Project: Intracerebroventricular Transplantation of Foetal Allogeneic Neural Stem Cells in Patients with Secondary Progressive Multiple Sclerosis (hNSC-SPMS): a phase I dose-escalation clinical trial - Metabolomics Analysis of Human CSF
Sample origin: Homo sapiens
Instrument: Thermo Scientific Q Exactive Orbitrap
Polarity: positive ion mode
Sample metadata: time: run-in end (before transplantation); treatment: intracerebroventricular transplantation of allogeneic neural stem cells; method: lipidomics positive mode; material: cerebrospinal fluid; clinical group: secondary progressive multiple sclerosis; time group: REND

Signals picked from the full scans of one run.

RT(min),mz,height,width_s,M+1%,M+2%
0.74,226.1091,9.5e4,70,-,-
0.74,180.9782,7.4e4,65,-,-
0.74,357.0494,5.3e4,18,-,-
0.74,596.2232,2.5e4,31,-,-
0.76,329.1262,2.9e5,8,-,-
0.76,271.0480,2.9e5,6,-,-
0.76,266.0691,2.9e5,6,-,-
0.76,285.1172,2.8e5,6,-,-
0.76,331.1054,2.8e5,8,-,-
0.76,333.1184,2.5e5,8,-,-
0.76,228.0211,2.3e5,9,-,-
0.76,397.0829,2.2e5,6,-,-
0.76,334.1155,1.8e5,8,-,-
0.76,265.0889,1.7e5,6,-,-
0.76,137.7192,1.5e5,6,-,-
0.76,286.0993,1.4e5,8,-,-
0.76,359.1186,1.4e5,8,-,-
0.76,250.0554,1.4e5,6,-,-
0.76,251.0367,1.3e5,6,-,-
0.76,229.0188,1.2e5,8,-,-
0.76,249.0571,1.2e5,8,-,-
0.76,375.0300,1.2e5,6,-,-
0.76,230.0003,1.1e5,6,-,-
0.76,287.0966,9.8e4,8,-,-
0.76,252.0347,9.8e4,6,-,-
0.76,209.0113,9.7e4,8,-,-
0.76,230.9980,8.8e4,6,-,-
0.76,343.0883,8.5e4,9,-,-
0.76,230.9806,8.0e4,9,-,-
0.76,419.0653,7.7e4,6,-,-
0.76,210.9903,7.5e4,6,-,-
0.76,289.0757,7.3e4,9,-,-
0.76,288.0784,7.2e4,6,-,-
0.76,208.0315,6.6e4,6,-,-
0.76,308.1164,6.3e4,10,-,-
0.76,441.0469,6.0e4,6,-,-
0.76,253.9962,6.0e4,5,-,-
0.76,399.0798,5.9e4,5,-,-
0.76,192.9797,5.8e4,6,-,-
0.76,209.0284,5.0e4,5,-,-
